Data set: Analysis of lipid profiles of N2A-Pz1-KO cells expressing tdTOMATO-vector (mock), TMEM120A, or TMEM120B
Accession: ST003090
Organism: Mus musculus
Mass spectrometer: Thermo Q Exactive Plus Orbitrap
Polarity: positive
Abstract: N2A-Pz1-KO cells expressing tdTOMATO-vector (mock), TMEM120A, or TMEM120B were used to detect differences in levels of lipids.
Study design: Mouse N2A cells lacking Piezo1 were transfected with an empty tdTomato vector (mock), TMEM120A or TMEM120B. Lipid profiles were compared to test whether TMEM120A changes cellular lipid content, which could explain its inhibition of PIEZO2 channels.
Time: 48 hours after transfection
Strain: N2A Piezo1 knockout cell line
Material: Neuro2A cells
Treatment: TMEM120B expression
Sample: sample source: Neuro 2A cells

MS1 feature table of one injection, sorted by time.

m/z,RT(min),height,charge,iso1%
718.6488,17.38,1.3e5,-,-
395.3664,17.39,8.4e4,-,-
890.8500,17.40,5.6e5,1,68
918.8468,17.40,4.6e5,-,-
591.5703,17.40,3.6e5,1,45
956.8622,17.40,3.4e5,-,-
566.5580,17.40,2.8e5,1,23
577.5181,17.40,2.1e5,-,-
430.2582,17.40,2.4e5,-,-
589.5546,17.40,2.3e5,-,-
913.8397,17.41,4.4e5,-,-
845.7939,17.41,3.5e5,1,64
492.4041,17.43,3.9e5,1,33
957.8657,17.43,2.4e5,-,-
917.7915,17.43,1.1e5,1,69
912.8364,17.44,6.8e5,-,-
933.9018,17.44,4.8e5,1,36
922.9054,17.44,3.6e5,1,21
919.8502,17.44,3.1e5,-,-
530.4413,17.44,1.5e5,-,-
900.8363,17.44,8.5e4,-,-
595.9406,17.45,1.2e5,-,-
534.4512,17.45,1.0e5,1,53
590.5579,17.45,1.0e5,-,-
647.5726,17.46,5.6e5,1,42
444.2737,17.46,2.1e5,1,31
479.3920,17.46,9.3e4,-,-
871.8094,17.46,8.4e4,-,-
946.9142,17.47,7.5e5,1,64
932.8983,17.47,7.2e5,-,-
869.7820,17.47,2.4e5,-,-
463.3452,17.47,2.2e5,-,-
1029.0006,17.47,1.7e5,-,-
369.1239,17.47,9.7e4,-,-
369.4284,17.47,8.6e4,-,-
702.7016,17.47,8.4e4,-,-
487.3919,17.47,1.2e5,-,-
455.3868,17.47,1.0e5,-,-
938.8519,17.49,3.5e5,1,65
689.6921,17.49,2.1e5,-,-
951.9125,17.49,1.7e5,1,28
651.6065,17.49,1.5e5,-,-
1010.8941,17.49,1.3e5,1,61
958.9138,17.49,1.1e5,-,-
962.0089,17.49,9.3e4,1,53
649.5793,17.49,9.0e4,-,-
687.6763,17.49,8.4e4,1,55
386.3769,17.50,3.6e5,1,25
658.6502,17.50,2.1e5,1,67
515.4236,17.50,2.0e5,1,52
458.4197,17.50,2.0e5,-,-
501.4078,17.50,1.9e5,-,-
945.8654,17.50,1.2e5,-,-
646.0096,17.50,9.9e4,-,-
860.8889,17.51,8.1e5,1,59
824.8051,17.51,5.0e5,1,67
1026.9938,17.51,4.5e5,1,91
1019.9496,17.51,2.3e5,1,84
429.4082,17.51,1.7e5,-,-
440.2788,17.51,9.4e4,-,-
488.3945,17.51,8.3e4,-,-
704.7112,17.52,5.4e5,1,29
964.9250,17.52,2.7e5,1,71
885.7866,17.52,2.5e5,-,-
506.4200,17.52,2.3e5,-,-
472.4354,17.52,2.2e5,-,-
401.3764,17.52,1.5e5,-,-
973.9333,17.52,1.1e5,-,-
502.4103,17.52,1.1e5,-,-
369.5763,17.52,1.1e5,1,40
959.9177,17.52,8.4e4,-,-
313.2882,17.53,2.9e5,1,31
679.6253,17.53,2.1e5,-,-
990.9406,17.53,3.5e5,1,77
537.8784,17.53,3.2e5,-,-
909.8561,17.53,2.8e5,-,-
449.3296,17.53,2.6e5,-,-
950.9091,17.53,2.6e5,-,-
371.3654,17.53,2.5e5,-,-
944.8621,17.53,1.9e5,-,-
372.3689,17.53,1.4e5,-,-
301.2883,17.53,1.3e5,-,-
598.9383,17.53,9.0e4,-,-
402.2269,17.53,9.0e4,-,-
529.4391,17.54,1.6e5,-,-
862.8943,17.54,1.6e5,-,-
690.6957,17.54,1.1e5,-,-
438.3781,17.54,9.0e4,-,-
893.7915,17.55,2.8e5,-,-
972.9301,17.55,1.3e5,-,-
696.6642,17.56,5.6e5,1,56
976.9249,17.56,3.5e5,1,69
675.5954,17.56,1.9e5,-,-
520.4355,17.57,2.7e5,-,-
548.4666,17.58,1.2e5,-,-
674.5915,17.59,7.5e5,-,-
851.8241,17.59,6.1e5,-,-
886.7896,17.59,1.2e5,1,47
490.3368,17.59,8.6e4,-,-
911.8020,17.60,5.0e5,1,65
1016.9563,17.60,2.2e5,-,-
1002.9406,17.60,2.0e5,1,67
366.2635,17.60,2.6e5,-,-
894.7948,17.60,1.6e5,-,-
961.8968,17.62,1.8e5,-,-
536.9569,17.62,1.5e5,-,-
969.8868,17.62,1.4e5,-,-
876.8363,17.63,6.1e5,1,63
1017.9597,17.63,1.7e5,1,32
855.7760,17.63,1.1e5,1,77
937.8177,17.64,4.7e5,1,56
694.6483,17.64,4.2e5,-,-
478.3886,17.64,2.8e5,-,-
913.8090,17.64,1.0e5,-,-
384.3699,17.64,1.0e5,-,-
881.7918,17.64,9.8e4,1,59
507.4234,17.64,8.7e4,-,-
367.3360,17.66,1.4e5,-,-
695.6517,17.66,2.2e5,-,-
915.8553,17.67,3.8e5,-,-
963.8333,17.67,1.3e5,1,69
486.3549,17.67,1.0e5,-,-
656.6331,17.67,9.7e4,-,-
383.3663,17.69,3.5e5,-,-
902.8517,17.69,1.4e5,-,-
968.8834,17.70,2.1e5,-,-
919.8070,17.70,9.0e4,-,-
914.8519,17.71,5.2e5,-,-
661.5884,17.73,1.0e5,-,-
903.8548,17.73,9.1e4,-,-
682.6497,17.74,2.3e5,-,-
868.8561,17.74,1.7e5,1,20
397.3822,17.75,8.6e4,1,32
509.4921,17.76,1.7e5,-,-
551.5026,17.76,1.5e5,1,35
579.5339,17.76,1.1e5,-,-
965.8704,17.76,9.6e4,-,-
537.5234,17.77,7.6e5,-,-
920.8629,17.77,2.7e5,-,-
593.5862,17.77,2.5e5,1,39
894.8471,17.77,1.7e5,1,71
683.6524,17.77,1.6e5,-,-
822.7980,17.78,5.0e5,1,30
984.8931,17.78,1.4e5,-,-
964.8668,17.79,9.3e4,-,-
619.6016,17.79,8.4e4,-,-
923.9180,17.79,6.1e5,1,34
847.8100,17.80,6.9e5,1,60
538.5268,17.80,3.1e5,-,-
946.8779,17.80,2.0e5,-,-
921.8661,17.81,2.0e5,-,-
985.8974,17.81,9.6e4,-,-
872.8016,17.81,9.1e4,-,-
605.5495,17.82,1.0e5,1,48
935.9177,17.83,7.4e5,1,34
893.8706,17.83,7.1e5,-,-
949.9334,17.84,6.8e5,1,35
577.5182,17.84,9.2e4,-,-
867.8482,17.85,7.2e5,-,-
563.5390,17.85,5.1e5,1,39
597.9358,17.85,2.9e5,-,-
940.8674,17.85,2.9e5,1,64
974.9457,17.86,3.5e5,1,66
947.8818,17.86,1.5e5,-,-
849.8165,17.86,1.4e5,-,-
896.8104,17.87,5.9e5,1,33
961.9334,17.87,2.8e5,-,-
918.8818,17.88,4.9e5,1,70
874.8282,17.88,1.4e5,-,-
972.8936,17.90,8.7e4,1,69
960.9299,17.91,3.9e5,-,-
873.8249,17.91,2.1e5,-,-
962.9368,17.91,1.2e5,-,-
966.8828,17.92,1.1e5,1,65
922.8265,17.95,1.3e5,-,-
852.8368,17.98,3.8e5,1,67
992.9567,17.98,8.3e4,-,-
913.8180,17.99,2.0e5,1,58
978.9408,17.99,9.2e4,1,71
670.6489,18.01,6.9e5,1,53
677.6105,18.01,9.8e4,-,-
1005.9597,18.01,9.3e4,1,51
675.6040,18.02,7.8e5,-,-
921.8230,18.02,1.9e5,-,-
878.8522,18.03,7.1e5,-,-
1019.9753,18.03,9.9e4,1,46
1004.9563,18.04,1.5e5,-,-
676.6073,18.04,4.0e5,-,-
701.6194,18.04,2.9e5,1,59
698.6698,18.04,1.1e5,-,-
724.6956,18.04,1.0e5,1,67
1018.9721,18.05,1.2e5,-,-
939.8335,18.06,3.9e5,1,68
1031.9755,18.06,8.4e4,-,-
879.8557,18.07,4.7e5,-,-
883.8077,18.07,1.2e5,-,-
989.9277,18.07,1.1e5,1,43
904.8678,18.08,3.8e5,1,70
698.6805,18.08,1.1e5,-,-
996.9150,18.09,1.1e5,1,63
1030.9718,18.10,9.3e4,-,-
965.8491,18.11,3.1e5,1,74
986.9095,18.11,7.5e5,1,69
991.8650,18.12,1.2e5,1,73
942.8834,18.14,2.3e5,1,66
886.8365,18.16,9.7e4,1,81
912.8520,18.20,1.5e5,1,67
922.8785,18.23,1.3e5,-,-
936.9302,18.24,4.9e5,1,75
950.9460,18.24,3.8e5,1,66
593.5860,18.25,5.7e5,1,43
849.8261,18.25,4.1e5,1,58
565.5547,18.26,5.3e5,1,43
948.8938,18.26,1.9e5,1,68
896.8879,18.26,1.0e5,1,24
923.8816,18.26,9.1e4,1,35
1012.9251,18.26,8.8e4,-,-
537.5235,18.28,3.6e5,1,38
875.8414,18.28,3.6e5,-,-
978.9679,18.28,1.1e5,-,-
899.8295,18.30,2.9e5,1,25
876.8448,18.30,2.0e5,1,38
974.9097,18.30,1.3e5,1,73
962.9457,18.31,5.5e5,1,69
976.9615,18.31,4.6e5,1,72
921.9019,18.31,4.2e5,-,-
619.6014,18.31,1.9e5,1,49
1002.9771,18.34,1.7e5,-,-
922.9066,18.35,1.4e5,-,-
923.8386,18.36,7.3e5,1,62
591.5703,18.36,2.5e5,1,43
947.9182,18.36,2.2e5,-,-
563.5391,18.36,2.1e5,1,46
988.9615,18.36,2.1e5,1,76
901.8566,18.36,1.1e5,1,74
1003.9807,18.36,1.3e5,1,36
925.8450,18.38,1.5e5,1,27
946.9139,18.39,3.0e5,-,-
944.8991,18.43,6.6e5,1,67
949.8546,18.44,1.2e5,1,75
880.8684,18.49,2.1e5,1,61
941.8495,18.50,2.0e5,1,67
1047.0039,18.53,8.4e4,1,70
906.8839,18.54,3.8e5,-,-
967.8651,18.55,4.1e5,1,67
991.9416,18.55,1.6e5,1,28
1032.9881,18.55,1.1e5,1,75
1017.9601,18.56,8.3e4,-,-
907.8872,18.58,2.3e5,-,-
994.8843,18.58,1.9e5,1,39
703.6354,18.58,1.2e5,1,54
724.6957,18.59,3.1e5,1,56
932.8996,18.60,2.0e5,1,70
993.8807,18.61,2.7e5,-,-
698.6802,18.61,8.8e4,-,-
1016.9532,18.62,1.4e5,-,-
729.6511,18.62,9.8e4,-,-
1014.9411,18.64,3.7e5,1,69
896.8904,18.77,6.2e5,1,22
899.8390,18.78,6.3e5,1,65
964.9616,18.79,2.0e5,-,-
877.8574,18.79,1.7e5,1,65
978.9774,18.80,1.6e5,1,79
537.5236,18.80,1.6e5,1,39
621.6174,18.81,1.2e5,1,44
566.5582,18.81,9.5e4,1,26
991.9807,18.81,2.0e5,-,-
965.9649,18.81,1.4e5,1,39
593.5861,18.82,1.5e5,-,-
976.9253,18.82,1.4e5,1,67
950.9374,18.82,1.0e5,1,23
565.5548,18.84,2.3e5,-,-
1004.9931,18.84,1.9e5,1,80
903.8728,18.84,1.7e5,1,65
563.5392,18.85,9.4e4,-,-
948.9242,18.86,5.9e5,1,43
990.9772,18.86,2.7e5,-,-
591.5704,18.86,1.0e5,1,40
953.8767,18.87,1.0e5,-,-
1017.9963,18.87,9.1e4,-,-
974.9455,18.89,1.7e5,1,67
951.8701,18.90,4.5e5,-,-
1016.9930,18.90,1.2e5,-,-
952.8734,18.94,3.1e5,-,-
973.9342,18.94,2.1e5,-,-
972.9308,19.00,3.1e5,-,-
969.8811,19.05,1.3e5,1,71
964.9258,19.06,6.5e5,1,66
908.8997,19.09,1.0e5,1,68
995.8967,19.10,2.5e5,1,74
935.9187,19.10,1.3e5,-,-
934.9153,19.13,2.1e5,-,-
1017.9603,19.13,5.2e5,1,44
1016.9570,19.16,7.4e5,-,-
1021.9123,19.16,1.4e5,1,77
960.9309,19.17,1.0e5,-,-
1042.9728,19.19,1.5e5,1,77
752.7271,19.21,6.6e5,1,57
757.6824,19.21,2.6e5,1,61
754.7333,19.24,1.0e5,-,-
927.8707,19.38,3.4e5,1,69
992.9934,19.38,1.0e5,1,70
954.8895,19.42,3.6e5,1,36
977.9651,19.43,1.3e5,-,-
1019.0090,19.44,1.5e5,1,69
1033.0249,19.45,1.0e5,1,73
953.8861,19.46,6.0e5,-,-
976.9564,19.46,2.9e5,-,-
975.9499,19.49,6.6e5,-,-
979.9018,19.49,2.3e5,1,73
1002.9773,19.50,8.5e4,1,73
1000.9622,19.56,1.2e5,1,80
992.9574,19.67,1.6e5,-,-
993.9607,19.70,1.1e5,1,41
1023.9283,19.72,1.2e5,1,72
1018.9731,19.74,5.7e5,1,72
1049.9440,19.77,9.1e4,-,-
962.9468,19.77,9.0e4,1,81
1044.9888,19.79,4.3e5,1,71
1072.0077,19.85,8.9e4,-,-
1071.0043,19.88,1.1e5,-,-
785.7139,19.90,1.2e5,1,60
780.7586,19.91,2.6e5,1,61
759.6983,19.96,1.1e5,1,56
754.7431,19.96,1.0e5,1,60
950.9469,20.07,4.5e5,1,67
955.9021,20.08,1.3e5,1,69
981.9176,20.13,2.4e5,1,68
1002.9781,20.14,3.3e5,-,-
1007.9333,20.15,9.2e4,-,-
1003.9815,20.16,2.3e5,1,52
1049.0110,20.41,1.0e5,-,-
1047.0043,20.43,3.5e5,1,75
1073.0199,20.49,4.0e5,1,73
1077.9751,20.51,9.9e4,-,-
1099.0356,20.58,1.4e5,1,74
375.1562,20.68,1.7e5,-,-
369.3512,20.75,4.6e5,-,-
370.3545,20.78,1.4e5,1,16
978.9782,20.84,9.4e4,1,80
1009.9490,20.85,8.3e4,-,-
1004.9938,20.87,2.8e5,1,70
1031.0095,20.89,1.2e5,1,81
1076.0390,21.19,1.5e5,1,40
1075.0356,21.24,2.0e5,-,-
1101.0512,21.30,3.0e5,1,77
307.0991,21.32,8.8e4,-,-
1127.0669,21.40,1.2e5,1,74
413.2658,21.52,8.5e4,-,-
360.3232,21.69,2.7e5,-,-
1033.0250,21.70,1.2e5,1,69
516.2086,22.09,2.4e5,1,25
383.2036,22.17,5.0e5,1,19
365.1356,22.19,1.5e5,-,-
337.1043,22.20,1.5e5,-,-
365.1056,22.20,1.5e5,1,14
399.1781,22.20,1.2e5,1,22
360.1501,22.20,1.1e5,1,15
515.0082,22.25,2.3e5,1,13
351.0016,22.26,5.0e5,1,9
433.0048,22.26,3.6e5,1,13
597.0112,22.26,8.4e4,-,-
874.6540,22.27,1.7e5,1,56
329.0071,22.28,1.4e5,1,5
846.6228,22.28,1.4e5,1,50
812.5423,22.28,1.3e5,1,48
818.5917,22.29,8.3e4,-,-
353.2225,22.33,8.3e4,1,28
790.5601,22.36,3.9e5,1,47
762.5289,22.36,8.6e4,-,-
404.9933,22.59,1.1e5,1,15
322.9901,22.62,1.8e5,1,11
361.1020,22.64,9.1e4,1,15
301.0445,22.66,1.3e5,1,6
319.0551,22.69,1.2e5,1,5
316.9970,22.83,8.3e4,-,-
